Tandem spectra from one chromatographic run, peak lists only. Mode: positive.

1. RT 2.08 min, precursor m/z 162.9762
79.025 216
82.024 83
84.962 999
85.061 275
91.949 46
102.971 92
107.975 78
125.967 68
138.998 46
152.991 139

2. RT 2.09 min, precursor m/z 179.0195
79.025 265
84.966 109
90.953 97
91.056 163
95.012 155
101.006 999
105.015 106
134.960 96
136.951 131
152.969 149

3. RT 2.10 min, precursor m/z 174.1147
77.002 215
79.000 199
88.024 175
90.951 292
95.010 845
104.018 999
111.086 260
116.006 175
125.017 244
128.110 199

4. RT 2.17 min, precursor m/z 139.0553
79.025 999
80.032 54
87.999 50
93.047 203
95.011 136
96.007 54
99.023 49
104.017 47
116.970 50
120.047 49

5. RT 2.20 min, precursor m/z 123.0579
78.034 49
80.053 999
80.998 26
96.048 113
105.038 40
106.946 28
109.112 19
123.059 681

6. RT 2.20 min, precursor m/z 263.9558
79.023 450
108.961 376
130.047 173
143.931 244
145.932 310
154.947 252
156.963 169
158.955 999
160.953 256
221.037 178

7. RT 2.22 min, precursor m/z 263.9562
79.025 958
81.071 179
84.049 203
84.965 172
118.069 183
142.955 365
143.931 272
158.955 999
159.958 172
174.960 145

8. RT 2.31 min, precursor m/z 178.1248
79.023 68
91.058 999
96.014 71
101.006 200
104.018 142
116.971 88
118.004 76
119.051 329
120.082 62
178.125 288

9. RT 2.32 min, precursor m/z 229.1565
79.023 503
84.084 999
86.099 306
108.960 209
110.076 403
116.074 332
118.949 246
123.947 224
142.091 261
229.157 432

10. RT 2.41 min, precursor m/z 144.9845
79.059 77
88.076 72
90.952 65
115.057 135
117.057 74
119.003 63
121.970 999
123.973 70
128.050 72
143.081 85

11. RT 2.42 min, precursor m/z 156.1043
79.024 999
79.058 73
83.088 141
86.100 147
91.058 184
93.073 215
95.055 88
103.058 90
105.048 129
110.097 94

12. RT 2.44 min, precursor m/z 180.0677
77.043 218
79.022 50
95.052 353
103.054 55
105.039 999
106.040 66
119.049 31
120.083 260
150.954 33
154.967 28

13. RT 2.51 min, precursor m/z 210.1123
83.046 68
88.044 59
91.060 58
92.050 67
94.069 131
107.054 58
117.073 54
119.062 154
191.088 68
210.113 999

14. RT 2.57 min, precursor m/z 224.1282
95.088 75
96.073 75
114.038 77
120.056 85
123.087 137
160.033 75
161.132 81
196.142 81
206.079 87
224.129 999

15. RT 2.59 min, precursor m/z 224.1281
74.979 99
95.054 101
133.105 112
150.059 104
158.057 120
161.098 130
166.087 99
173.134 123
178.058 99
224.129 999

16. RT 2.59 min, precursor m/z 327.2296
79.057 156
81.074 151
82.068 148
83.089 214
95.089 379
97.104 238
140.110 420
154.125 999
157.137 224
171.150 272

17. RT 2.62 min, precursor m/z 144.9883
90.949 402
104.017 109
106.981 115
116.911 298
117.976 250
118.067 124
121.970 999
123.992 406
134.922 669
138.958 93

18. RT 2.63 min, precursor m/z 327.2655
81.074 160
83.088 120
91.057 135
93.072 106
95.088 192
140.111 169
154.125 999
155.126 143
168.140 143
171.152 399

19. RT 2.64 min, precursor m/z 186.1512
79.057 207
81.073 999
82.075 57
83.087 48
93.074 52
95.088 85
97.103 41
109.105 45
123.120 133
169.125 65

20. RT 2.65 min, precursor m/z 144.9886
88.970 171
98.955 130
101.928 100
116.910 225
117.920 110
118.069 207
121.969 999
123.996 116
124.980 98
134.924 421

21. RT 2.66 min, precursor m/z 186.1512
79.058 238
81.073 999
91.056 100
95.088 70
109.101 44
121.108 47
123.120 100
133.104 52
151.113 60
169.121 54

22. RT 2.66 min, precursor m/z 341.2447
81.072 138
93.072 124
95.090 93
109.105 146
119.089 95
154.125 999
155.127 107
168.141 262
171.151 291
185.168 100

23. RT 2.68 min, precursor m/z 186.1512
79.025 73
79.057 204
81.073 999
82.076 52
85.067 48
91.057 124
95.088 123
123.120 149
137.100 71
186.149 59

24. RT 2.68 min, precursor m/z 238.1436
79.025 131
95.084 96
97.067 104
103.056 98
106.051 101
133.007 101
149.951 115
152.994 117
177.043 109
238.145 999

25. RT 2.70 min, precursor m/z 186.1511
79.057 319
81.073 999
91.058 130
93.074 122
95.088 237
100.115 74
105.045 72
109.104 135
169.124 83
186.151 67

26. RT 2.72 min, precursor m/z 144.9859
88.971 72
98.953 90
104.018 132
105.923 66
105.994 78
108.961 72
121.969 999
131.964 66
134.923 152
144.986 74

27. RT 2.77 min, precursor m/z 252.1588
79.023 337
79.057 87
86.995 112
104.110 118
107.066 105
117.071 107
120.062 96
121.067 89
192.174 107
252.158 999

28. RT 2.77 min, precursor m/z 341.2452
79.056 88
81.074 151
91.057 185
93.074 133
95.088 116
154.126 999
155.129 96
168.139 230
171.152 273
182.158 96

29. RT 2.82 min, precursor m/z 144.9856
87.068 101
89.975 99
90.950 109
95.012 155
102.092 101
121.968 999
123.995 316
125.012 76
131.966 124
134.921 97

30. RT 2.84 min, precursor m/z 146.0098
84.050 170
89.081 180
95.012 664
104.016 787
115.977 302
116.999 180
121.969 999
123.992 212
125.011 203
134.921 595

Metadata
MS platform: maXis
Preparation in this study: Tissue homogenized with a bead in 50% methanol (aqueous), then 3:1 dichloromethane:methanol (organic). Kinetex C8 column, water/acetonitrile with 0.1% formic acid, maXis Impact HD QTOF, positive mode, data-dependent MS/MS.
Sample: method: aqueous extract; run type: pooled QC
Study: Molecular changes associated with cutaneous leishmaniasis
